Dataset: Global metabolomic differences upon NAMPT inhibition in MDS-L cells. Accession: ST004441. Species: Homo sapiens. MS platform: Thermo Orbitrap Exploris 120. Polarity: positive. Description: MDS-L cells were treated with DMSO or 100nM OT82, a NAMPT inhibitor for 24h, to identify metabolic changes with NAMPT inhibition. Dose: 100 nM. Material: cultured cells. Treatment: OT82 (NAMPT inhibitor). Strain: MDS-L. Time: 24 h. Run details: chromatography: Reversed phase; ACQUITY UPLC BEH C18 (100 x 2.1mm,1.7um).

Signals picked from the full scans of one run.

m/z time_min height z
119.029 0.23 8.4e4 -
266.884 0.23 7.9e4 -
100.014 0.24 2.8e5 -
275.889 0.24 9.6e4 -
112.520 0.24 8.4e4 -
173.081 0.24 3.1e4 -
259.402 0.24 4.0e4 -
128.971 0.24 3.3e4 -
113.030 0.25 4.6e4 -
100.014 0.26 2.6e5 -
155.107 0.26 3.4e4 -
91.505 0.26 3.2e5 -
109.023 0.26 2.7e5 -
149.956 0.26 1.7e5 -
101.012 0.26 1.1e5 -
157.086 0.27 3.3e4 -
87.506 0.27 5.3e4 -
102.536 0.27 3.9e4 -
138.055 0.28 3.6e4 -
100.014 0.29 2.9e5 -
78.500 0.29 4.5e4 -
115.964 0.29 2.8e5 -
122.019 0.29 3.0e4 -
141.091 0.29 2.9e4 -
112.520 0.30 8.1e4 -
227.983 0.30 3.9e4 -
306.892 0.30 2.9e4 -
68.993 0.31 4.3e5 -
143.959 0.31 1.3e5 -
175.942 0.31 5.3e4 -
141.055 0.31 3.3e4 -
112.021 0.31 3.3e4 -
118.030 0.31 3.0e4 -
117.935 0.32 3.3e4 -
148.958 0.32 3.2e4 -
69.994 0.32 3.7e4 -
217.003 0.32 3.5e4 -
104.542 0.33 7.5e4 -
120.027 0.33 3.4e4 -
91.505 0.34 3.1e5 -
113.029 0.34 6.1e4 -
68.993 0.35 4.0e5 -
161.970 0.35 1.3e5 -
294.863 0.35 4.6e4 -
156.991 0.36 1.6e5 -
143.959 0.36 1.2e5 -
74.032 0.36 2.9e4 -
87.506 0.37 4.8e4 -
112.520 0.38 7.3e4 -
140.070 0.39 3.3e4 -
87.506 0.39 5.1e4 -
111.044 0.39 3.8e4 -
143.959 0.40 1.1e5 -
73.065 0.40 4.0e4 -
78.500 0.41 3.2e4 -
142.050 0.41 3.1e4 -
115.964 0.42 2.6e5 -
119.029 0.42 8.4e4 -
181.996 0.42 3.4e4 -
161.970 0.42 1.0e5 -
77.500 0.42 3.5e4 -
148.977 0.43 3.7e5 -
249.957 0.43 3.5e4 -
113.029 0.44 5.4e4 -
252.886 0.44 3.8e4 -
167.070 0.44 3.2e4 -
115.964 0.44 2.5e5 -
91.506 0.44 1.4e5 -
68.993 0.45 4.5e5 -
98.016 0.45 6.3e4 -
119.029 0.45 9.2e4 -
112.520 0.45 6.9e4 -
186.993 0.45 5.6e4 -
115.964 0.46 2.4e5 -
111.039 0.46 5.5e4 -
109.524 0.46 3.2e4 -
190.988 0.47 3.8e4 -
181.996 0.47 3.4e4 -
74.096 0.48 4.0e5 -
113.029 0.48 5.2e4 -
187.959 0.48 4.2e4 -
70.013 0.48 4.0e5 -
101.012 0.48 8.4e4 -
98.016 0.48 4.6e4 -
254.949 0.49 7.3e4 -
98.016 0.49 5.7e4 -
114.027 0.49 4.1e4 -
179.493 0.49 3.7e4 -
236.957 0.49 3.1e4 -
236.939 0.50 1.5e5 -
217.034 0.50 3.1e4 -
161.970 0.50 1.2e5 -
167.977 0.50 3.2e4 -
68.993 0.51 4.1e5 -
119.029 0.52 7.2e4 -
133.975 0.52 6.4e4 -
113.029 0.52 4.7e4 -
108.518 0.52 1.4e5 -
119.517 0.52 3.2e4 -
91.028 0.53 1.1e5 -
163.940 0.53 3.7e4 -
112.520 0.53 6.7e4 -
519.139 0.54 3.1e4 -
143.959 0.54 1.3e5 -
120.027 0.55 4.0e4 -
208.944 0.55 3.9e4 -
161.970 0.55 1.5e5 -
74.096 0.56 3.8e5 -
156.991 0.56 1.3e5 -
101.011 0.56 8.4e4 -
200.766 0.56 2.2e5 3
206.106 0.56 5.3e4 -
181.996 0.56 4.3e4 -
318.908 0.56 3.1e4 -
148.977 0.57 3.5e5 -
300.645 0.57 8.3e4 2
160.006 0.57 5.6e4 -
274.901 0.57 3.3e4 -
248.901 0.57 3.3e4 -
151.937 0.57 3.0e4 -
105.520 0.57 3.3e5 -
83.037 0.57 2.1e5 -
119.029 0.57 1.2e5 -
159.965 0.57 1.0e5 -
113.029 0.57 9.4e4 -
173.985 0.57 6.9e4 -
199.434 0.57 6.2e4 -
125.536 0.57 5.4e4 -
188.759 0.57 5.1e4 -
308.134 0.57 5.0e4 -
220.111 0.57 3.6e4 -
169.977 0.57 3.5e4 -
157.086 0.57 3.4e4 -
197.985 0.57 3.0e4 -
99.011 0.57 3.3e5 -
107.020 0.57 2.0e5 -
110.520 0.57 1.8e5 -
94.545 0.57 1.6e5 -
98.016 0.57 1.2e5 -
200.996 0.57 1.1e5 -
77.001 0.57 1.0e5 -
285.894 0.57 9.5e4 -
160.972 0.57 9.3e4 -
176.092 0.57 6.7e4 -
78.500 0.57 6.7e4 -
101.020 0.57 5.2e4 -
133.927 0.57 4.4e4 -
303.904 0.57 4.3e4 -
299.913 0.57 3.8e4 -
239.995 0.57 3.8e4 -
118.942 0.57 3.4e4 -
404.817 0.57 3.3e4 -
197.992 0.57 3.1e4 -
205.772 0.58 2.8e5 -
276.897 0.58 2.6e5 -
115.964 0.58 2.6e5 -
100.014 0.58 2.4e5 -
305.899 0.58 2.4e5 -
142.962 0.58 2.3e5 -
142.959 0.58 1.7e5 -
328.916 0.58 1.7e5 -
183.986 0.58 1.6e5 -
114.964 0.58 1.5e5 -
152.995 0.58 1.3e5 -
161.970 0.58 1.2e5 -
264.873 0.58 1.0e5 -
188.000 0.58 1.0e5 -
273.949 0.58 9.9e4 -
117.530 0.58 9.7e4 -
141.995 0.58 8.3e4 -
248.090 0.58 7.7e4 -
318.887 0.58 6.0e4 -
246.863 0.58 5.5e4 -
183.982 0.58 5.2e4 -
295.871 0.58 5.1e4 -
290.887 0.58 5.0e4 -
197.001 0.58 4.6e4 -
160.964 0.58 4.6e4 -
296.966 0.58 4.4e4 -
122.964 0.58 4.4e4 -
226.975 0.58 4.2e4 -
129.019 0.58 3.8e4 -
115.050 0.58 3.7e4 -
134.973 0.58 3.4e4 -
286.892 0.58 3.0e4 -
229.099 0.58 4.6e5 3
255.939 0.58 2.4e5 -
74.531 0.58 2.3e5 -
74.032 0.58 2.2e5 -
100.025 0.58 1.7e5 -
343.145 0.58 1.7e5 2
156.991 0.58 1.5e5 -
132.077 0.58 1.1e5 -
71.529 0.58 9.5e4 -
72.028 0.58 9.4e4 -
97.969 0.58 9.0e4 -
98.016 0.58 8.1e4 -
112.520 0.58 7.9e4 -
107.518 0.58 7.7e4 -
169.046 0.58 7.4e4 -
89.011 0.58 7.3e4 -
244.947 0.58 5.8e4 -
146.030 0.58 5.7e4 -
86.506 0.58 5.6e4 -
229.764 0.58 4.9e4 -
89.002 0.58 4.8e4 -
109.524 0.58 3.9e4 -
132.978 0.58 3.8e4 -
142.956 0.58 3.2e4 -
250.086 0.58 3.2e4 -
102.553 0.59 3.6e5 -
123.040 0.59 3.4e5 1
110.009 0.59 3.1e5 1
87.081 0.59 3.0e5 -
95.044 0.59 2.5e5 -
94.547 0.59 2.0e5 -
96.553 0.59 1.8e5 -
152.036 0.59 1.5e5 -
143.959 0.59 1.4e5 -
291.640 0.59 9.5e4 -
84.038 0.59 6.6e4 -
82.014 0.59 6.3e4 -
103.055 0.59 5.8e4 -
169.998 0.59 3.5e4 -
141.091 0.59 3.2e4 -
103.050 0.59 3.1e4 -
135.945 0.59 3.0e4 -
85.065 0.59 3.0e4 -
83.039 0.59 4.5e5 -
74.096 0.59 3.2e5 -
65.073 0.59 2.1e5 -
85.089 0.59 1.5e5 -
91.045 0.59 9.8e4 -
89.545 0.59 6.7e4 -
103.552 0.59 6.7e4 -
96.961 0.59 5.4e4 -
250.961 0.59 5.3e4 -
103.053 0.59 4.5e4 -
187.960 0.59 4.0e4 -
485.812 0.59 4.0e4 -
127.039 0.60 4.0e5 -
94.546 0.60 2.6e5 -
112.112 0.60 2.5e5 -
91.542 0.60 1.8e5 -
74.032 0.60 1.7e5 -
102.115 0.60 1.6e5 -
303.884 0.60 1.6e5 -
84.081 0.60 1.5e5 -
101.012 0.60 1.1e5 -
74.033 0.60 8.8e4 -
141.051 0.60 8.0e4 -
159.962 0.60 6.8e4 -
242.000 0.60 4.0e4 -
305.148 0.60 3.1e5 -
93.602 0.60 1.7e5 -
208.087 0.60 1.6e5 -
210.085 0.60 8.7e4 -
130.086 0.60 5.4e4 -
130.142 0.60 4.0e4 -
147.113 0.61 1.7e5 -
133.097 0.61 7.4e4 -
265.145 0.61 4.8e4 -
236.907 0.61 4.0e5 -
204.957 0.61 3.3e5 1
253.910 0.61 1.9e5 -
306.895 0.61 1.4e5 -
225.915 0.61 1.3e5 -
238.907 0.61 8.8e4 -
349.892 0.61 6.6e4 -
307.893 0.61 6.1e4 -
209.946 0.61 5.3e4 -
340.932 0.62 3.6e5 1
275.892 0.62 1.0e5 -
374.882 0.62 8.8e4 -
168.919 0.62 7.2e4 -
361.890 0.62 6.6e4 -
302.899 0.62 6.3e4 -
308.890 0.62 6.0e4 -
479.854 0.62 5.2e4 -
411.866 0.62 4.5e4 -
444.865 0.62 3.3e4 -
508.857 0.62 4.3e5 1
408.919 0.62 3.7e5 1
712.820 0.62 2.8e5 -
544.895 0.62 2.7e5 -
476.907 0.62 2.5e5 1
612.882 0.62 2.3e5 1
741.835 0.62 2.0e5 -
780.807 0.62 1.8e5 -
707.842 0.62 1.8e5 1
772.355 0.62 1.5e5 -
140.068 0.62 1.4e5 -
911.804 0.62 1.4e5 -
877.810 0.62 1.3e5 -
657.873 0.62 1.2e5 -
658.374 0.62 3.7e4 -
775.829 0.62 2.2e5 -
680.869 0.62 2.0e5 1
809.823 0.62 1.9e5 1
691.867 0.62 1.8e5 -
848.795 0.62 1.7e5 -
748.857 0.62 1.7e5 -
639.854 0.62 1.2e5 -
895.829 0.62 1.1e5 -
204.220 0.62 7.5e4 -
742.337 0.62 6.4e4 -
794.349 0.62 6.3e4 -
733.848 0.62 5.9e4 -
726.362 0.62 5.6e4 -
615.829 0.62 4.2e4 -
782.808 0.62 4.1e4 -
277.910 0.62 4.0e4 -
183.063 0.62 3.7e4 -
752.831 0.63 4.0e5 -
711.352 0.63 3.7e5 2
847.327 0.63 3.5e5 2
793.848 0.63 2.3e5 -
759.854 0.63 2.0e5 -
725.860 0.63 1.7e5 -
843.816 0.63 1.6e5 1
816.845 0.63 1.4e5 1
929.822 0.63 1.1e5 -
540.890 0.63 8.8e4 -
776.330 0.63 7.5e4 -
293.209 0.63 6.7e4 -
952.820 0.63 6.2e4 -
195.099 0.63 6.0e4 -
225.205 0.63 5.8e4 -
168.063 0.63 5.7e4 -
881.321 0.63 4.5e5 2
365.193 0.63 4.2e5 -
677.359 0.63 4.0e5 2
643.365 0.63 3.8e5 2
949.308 0.63 3.3e5 2
820.820 0.63 3.2e5 -
168.147 0.63 2.9e5 -
888.806 0.63 2.8e5 -
441.189 0.63 2.8e5 1
915.315 0.63 2.8e5 -
600.284 0.63 2.0e5 -
258.899 0.63 1.9e5 -
462.862 0.63 1.9e5 -
567.391 0.63 1.7e5 -
956.794 0.63 1.6e5 -
185.115 0.63 1.3e5 -
166.047 0.63 1.3e5 -
142.948 0.63 1.3e5 -
884.831 0.63 1.2e5 -
193.131 0.63 1.2e5 -
493.202 0.63 9.0e4 -
444.930 0.63 6.4e4 -
185.042 0.64 2.4e5 -
135.003 0.64 1.6e5 -
160.181 0.64 1.5e5 -
731.843 0.64 4.2e5 -
629.862 0.64 3.7e5 -
296.025 0.65 3.2e5 -
207.972 0.65 2.4e5 -
274.043 0.65 2.8e5 -
72.081 0.65 2.2e5 -
287.070 0.65 1.8e5 -
150.932 0.66 4.0e5 -
350.832 0.66 3.1e5 -
468.746 0.66 3.0e5 -
219.026 0.66 2.3e5 -
292.852 0.66 2.3e5 -
306.823 0.66 1.0e5 -
514.659 0.66 4.2e5 -
676.554 0.66 3.6e5 -
328.802 0.66 3.5e5 -
522.711 0.66 3.2e5 -
582.666 0.66 2.8e5 -
526.705 0.66 2.8e5 -
640.625 0.66 2.6e5 -
642.622 0.66 2.5e5 -
226.862 0.66 2.0e5 -
285.996 0.66 2.0e5 -
644.619 0.66 1.5e5 -
554.646 0.66 4.5e5 -
516.656 0.66 4.5e5 -
574.614 0.66 4.2e5 -
112.896 0.66 3.8e5 -
672.561 0.66 3.8e5 -
732.516 0.66 3.8e5 -
264.014 0.66 3.7e5 -
454.703 0.66 3.4e5 -
734.513 0.66 3.4e5 -
678.551 0.66 2.5e5 -
612.605 0.66 1.6e5 -
222.029 0.66 1.6e5 -
700.581 0.66 1.6e5 -
114.893 0.66 1.6e5 -
142.901 0.67 4.7e5 -
682.500 0.67 4.7e5 -
212.839 0.67 4.4e5 -
240.860 0.67 4.3e5 -
588.612 0.67 4.3e5 -
214.836 0.67 4.3e5 -
502.632 0.67 3.9e5 -
568.579 0.67 3.7e5 -
